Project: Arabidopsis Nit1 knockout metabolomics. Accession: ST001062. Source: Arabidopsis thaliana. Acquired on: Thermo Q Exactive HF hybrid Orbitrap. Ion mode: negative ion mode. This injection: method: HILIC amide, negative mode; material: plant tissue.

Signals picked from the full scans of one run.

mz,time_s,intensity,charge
365.036,333,5.2e5,-
241.035,333,4.5e5,-
116.927,333,4.3e5,-
220.032,333,3.6e5,-
229.997,333,3.5e5,-
478.088,333,3.4e5,1
218.030,333,2.9e5,-
175.060,333,2.9e5,-
97.003,333,2.1e6,1
405.177,334,5.8e5,1
211.024,335,4.7e6,1
319.067,335,1.6e6,1
100.003,335,5.8e5,-
129.018,336,3.8e6,1
275.152,336,1.8e6,1
85.028,336,8.5e5,-
132.867,336,8.4e5,-
115.002,336,8.0e5,1
315.109,336,4.5e5,1
146.965,336,3.3e5,-
111.008,336,1.9e6,-
339.092,336,1.3e6,1
356.084,336,1.1e6,1
145.013,336,9.4e5,-
133.049,336,6.2e5,-
134.864,336,5.5e5,-
293.088,336,3.7e5,1
326.109,336,3.2e5,1
347.026,337,1.2e6,1
474.148,337,4.3e5,1
187.860,337,3.4e5,-
535.146,337,3.7e5,1
209.066,338,5.0e5,-
351.166,338,3.5e5,1
489.152,338,6.3e5,1
537.198,339,2.8e5,1
464.278,339,1.1e6,-
133.050,340,7.0e5,-
408.043,340,4.5e5,1
565.193,340,3.4e5,1
544.168,340,3.5e6,1
508.099,340,1.5e6,1
561.158,340,1.3e6,1
498.162,340,5.3e5,1
192.033,340,4.0e5,-
534.139,340,3.5e5,-
236.005,341,4.1e6,1
133.013,341,1.9e6,-
228.993,341,4.2e6,-
341.124,341,3.1e6,1
407.110,341,7.5e5,1
473.203,341,7.0e5,1
115.002,341,5.4e5,-
309.062,341,4.5e5,1
208.985,341,4.0e5,-
325.078,341,3.3e5,1
465.282,341,3.2e5,1
63.503,341,3.1e5,-
206.049,342,1.2e6,-
411.203,342,8.9e5,1
221.066,342,3.4e5,-
161.045,342,3.3e5,-
457.208,342,1.4e6,1
401.109,342,8.1e5,1
306.962,342,7.6e5,-
518.188,342,3.0e5,1
355.104,342,2.7e5,-
187.860,343,7.3e5,-
189.857,343,4.7e5,-
214.880,343,4.1e5,-
160.841,343,3.4e5,-
162.838,343,3.2e5,-
100.932,343,6.5e5,-
194.927,344,8.9e5,-
422.423,344,5.1e5,-
417.690,344,4.6e5,-
105.011,344,2.8e6,-
223.028,344,5.6e5,-
74.989,344,5.5e5,-
105.011,345,4.2e6,-
105.014,345,2.3e6,-
424.038,345,1.8e6,1
320.959,345,8.7e5,-
518.013,345,7.8e5,-
452.019,345,7.3e5,-
241.002,345,7.1e5,-
105.262,345,6.2e5,-
105.510,345,5.9e5,-
95.951,345,5.7e5,-
95.949,345,4.3e5,-
98.955,345,3.8e5,-
105.512,345,3.7e5,-
74.990,345,3.4e5,-
105.264,345,3.1e5,-
409.719,345,3.1e5,-
430.769,345,2.9e5,-
178.036,345,1.4e6,-
207.051,345,4.0e5,-
134.894,345,3.3e5,-
195.810,345,3.1e5,-
257.993,345,3.1e5,-
100.932,346,7.2e5,-
89.023,346,5.2e5,-
100.003,347,4.1e5,-
135.011,347,4.1e5,-
103.002,347,3.4e5,-
593.152,347,3.2e5,-
63.503,347,2.9e5,-
91.002,347,1.8e6,-
623.163,347,1.4e6,1
195.029,347,5.6e5,1
175.060,347,3.6e5,-
241.084,347,2.8e5,-
223.024,348,3.4e6,1
224.005,348,3.7e5,-
174.012,348,3.1e5,-
142.998,348,3.3e6,-
831.505,348,1.8e6,1
833.520,348,1.7e6,1
371.135,348,8.1e5,1
325.078,348,4.5e5,1
147.065,348,4.1e5,-
429.177,348,3.4e5,1
181.017,348,2.8e5,-
132.867,349,3.7e5,-
431.120,349,3.3e6,1
385.114,349,2.7e6,1
487.125,349,1.5e6,1
133.050,349,1.2e6,1
448.110,349,4.3e5,1
221.118,349,3.3e5,1
203.013,349,3.1e5,-
145.013,350,9.4e5,-
72.992,350,3.1e5,-
99.008,350,2.8e6,-
133.013,350,7.3e5,-
185.031,350,6.7e5,1
85.028,350,6.4e5,-
228.993,351,3.6e6,1
498.162,351,2.6e6,1
544.168,351,2.3e6,1
111.008,351,1.5e6,1
561.158,351,1.2e6,1
347.026,351,5.7e5,1
228.037,351,5.1e5,-
242.015,351,4.9e5,-
175.024,351,4.7e5,-
534.139,351,4.0e5,-
87.007,351,3.2e5,-
208.985,351,2.8e5,-
310.093,351,7.4e5,1
187.860,351,2.8e5,-
94.980,351,1.3e6,-
228.000,351,8.0e5,-
112.984,351,3.4e5,-
197.066,352,2.1e6,1
94.980,352,1.3e6,-
287.008,352,1.0e6,1
241.999,352,5.1e5,-
242.052,352,3.2e5,-
83.013,352,2.8e5,-
129.018,352,3.1e6,1
535.146,352,6.5e5,1
101.023,352,6.5e5,1
128.034,353,3.9e6,-
191.019,353,3.2e6,1
365.124,353,2.0e6,1
460.132,353,1.9e6,1
91.002,353,1.8e6,-
179.055,353,1.0e6,1
89.023,353,7.2e5,-
147.029,353,4.2e5,-
289.057,353,3.9e5,1
72.992,353,3.5e5,-
223.097,353,3.4e5,-
117.018,353,2.9e5,-
435.061,353,2.9e5,-
113.023,353,2.8e5,-
215.032,353,2.7e5,-
231.931,353,7.1e5,-
132.867,353,6.8e5,-
134.864,353,4.5e5,-
406.031,354,5.3e5,-
223.003,354,3.6e5,-
593.152,355,3.8e6,1
121.028,355,1.0e6,-
208.028,355,2.8e5,-
91.002,355,1.6e6,-
533.167,355,4.4e5,1
513.089,356,3.4e5,-
355.067,356,3.2e5,-
71.012,357,3.8e6,-
128.034,357,3.8e6,-
84.769,357,3.8e6,-
208.037,357,3.7e6,1
121.028,357,3.5e6,1
115.002,357,3.4e6,1
164.047,357,3.4e6,1
321.062,357,2.8e6,1
75.462,357,1.6e6,-
193.013,357,1.3e6,-
519.099,357,1.3e6,-
207.029,357,1.1e6,-
163.039,357,1.0e6,-
179.071,357,9.1e5,-
85.019,357,8.9e5,-
133.013,357,7.6e5,-
421.050,357,7.6e5,-
340.795,357,7.0e5,-
71.011,357,6.4e5,-
75.463,357,6.4e5,-
85.020,357,6.1e5,-
331.573,357,5.7e5,-
701.135,357,5.3e5,-
169.788,357,5.2e5,-
135.044,357,5.1e5,-
68.006,357,4.4e5,-
717.109,357,4.3e5,-
549.110,357,4.0e5,-
440.000,357,4.0e5,-
323.041,357,3.9e5,-
222.147,357,3.8e5,-
223.980,357,3.7e5,-
237.040,357,3.4e5,-
119.049,357,3.2e5,-
227.187,357,3.2e5,-
219.046,357,3.1e5,-
161.008,357,3.0e5,-
122.975,357,3.0e5,-
169.792,357,2.9e5,-
346.827,357,5.8e5,-
75.573,357,4.7e5,-
84.768,357,3.9e6,-
371.135,357,7.4e5,-
337.150,357,5.3e5,-
340.189,357,2.9e5,-
340.056,358,3.4e5,-
338.963,358,1.3e6,-
68.006,358,2.7e5,-
98.955,359,1.9e6,-
259.013,359,1.7e6,-
557.022,359,1.4e6,1
119.266,359,1.1e6,-
817.146,359,1.1e6,1
176.916,359,9.1e5,-
223.002,359,8.0e5,-
283.086,359,7.6e5,-
315.012,359,7.5e5,-
151.060,359,6.0e5,-
119.269,359,6.0e5,-
339.034,359,5.4e5,-
98.963,359,3.7e5,-
95.951,359,3.5e5,-
317.996,359,3.4e5,-
575.032,359,3.9e5,-
310.093,360,4.0e5,-
224.866,360,4.6e6,-
241.002,360,2.7e6,-
91.002,360,1.8e6,-
144.908,360,8.0e5,-
226.862,360,7.5e5,-
196.923,360,7.3e5,-
320.959,360,6.3e5,-
258.062,360,4.0e5,-
527.011,361,3.0e6,1
111.763,361,2.5e6,-
438.998,361,1.8e6,-
111.766,361,1.4e6,-
379.942,361,1.1e6,-
545.022,361,8.5e5,-
895.117,361,8.3e5,1
787.135,361,8.3e5,1
285.001,361,5.6e5,-
815.160,361,5.1e5,-
95.951,361,4.3e5,-
112.014,361,4.1e5,-
370.086,361,3.6e5,-
137.986,361,3.6e5,-
96.872,361,3.4e5,-
372.043,361,6.1e5,-
496.079,362,1.8e6,1
205.044,362,4.6e5,-
100.932,362,6.2e5,-
207.050,362,2.8e5,-
101.507,363,3.9e5,-
182.996,363,6.2e5,-
72.992,363,2.8e5,-
439.161,364,1.3e6,1
338.964,364,3.2e5,-
339.191,364,3.2e5,-
191.019,364,2.3e6,1
369.083,364,1.4e6,-
535.146,364,6.7e5,1
293.070,364,5.1e5,-
132.867,364,4.8e5,-
100.003,364,4.4e5,-
147.029,364,3.6e5,-
87.007,364,2.8e5,-
129.038,364,2.7e5,-
323.089,365,4.2e6,1
111.008,365,1.0e6,-
145.013,365,9.0e5,1
139.998,365,5.7e5,-
85.028,365,4.4e5,-
237.025,365,2.8e5,-
161.008,365,4.0e5,-
218.030,365,3.1e5,-
463.173,366,3.0e5,-
593.152,366,3.0e5,1
416.122,366,5.8e5,1
361.114,366,5.4e5,1
659.124,367,1.5e6,1
418.085,367,8.2e5,1
175.024,367,4.5e5,-
267.074,367,3.6e5,1
463.049,367,8.4e5,1
228.993,368,2.9e6,-
341.124,368,1.9e6,1
228.000,368,6.2e5,-
514.157,368,3.4e5,1
111.008,369,1.1e6,1
325.078,369,5.5e5,1
112.984,369,3.6e5,-
173.008,370,3.8e6,1
347.026,370,4.2e5,1
500.157,370,3.4e6,1
236.005,370,3.2e6,-
142.998,370,2.8e6,1
99.008,370,2.1e6,-
133.050,370,1.5e6,-
355.104,370,1.3e6,1
112.987,370,8.6e5,-
446.116,370,8.1e5,1
345.109,370,7.8e5,1
242.015,370,6.2e5,-
495.076,370,5.9e5,1
101.023,370,5.4e5,-
236.056,370,5.1e5,-
85.028,370,4.9e5,-
224.005,370,4.9e5,1
132.867,370,4.8e5,-
549.086,370,3.6e5,1
72.992,370,3.3e5,-
208.985,370,3.0e5,-
205.994,370,2.9e5,-
91.002,371,1.8e6,-
100.932,371,5.5e5,-
695.214,371,5.6e5,-
481.174,371,4.3e5,-
427.062,372,8.9e5,-
187.861,372,4.3e5,-
339.108,372,4.1e5,1
134.864,372,3.0e5,-
189.857,372,2.9e5,-
223.025,372,1.6e6,-
523.148,372,5.3e5,-
404.087,372,3.0e5,-
550.160,373,3.3e6,-
93.971,373,1.3e6,-
217.035,373,1.2e6,-
197.056,373,1.1e6,-
81.952,373,9.2e5,-
80.964,373,8.6e5,-
196.340,373,6.8e5,-
193.307,374,2.7e6,-
194.794,374,2.7e6,-
97.276,374,2.5e6,-
190.787,374,2.5e6,-
197.394,374,2.3e6,-
122.975,374,1.5e6,-
97.278,374,1.3e6,-
193.309,374,2.9e6,-
106.980,374,1.1e6,-
191.797,374,5.9e5,-
79.955,374,4.4e6,-
93.972,374,1.4e6,-
197.390,374,1.3e6,-
190.791,375,1.3e6,-
197.042,375,3.1e5,-
375.116,376,7.6e5,-
528.176,376,3.7e5,-
96.519,376,5.5e5,-
368.066,377,1.1e6,-
730.204,377,4.2e5,-
374.113,377,4.4e6,-
432.155,377,3.1e6,-
540.140,377,8.7e5,-
133.049,377,8.4e5,-
365.124,377,7.8e5,-
384.061,377,5.1e5,-
262.037,377,4.9e5,-
278.011,377,4.4e5,-
404.087,377,4.3e5,-
374.077,378,2.6e6,1
293.975,378,2.0e6,-
223.025,378,1.7e6,-
100.932,378,1.0e6,-
142.998,378,9.0e5,-
129.018,378,8.4e5,-
300.094,378,5.0e5,-
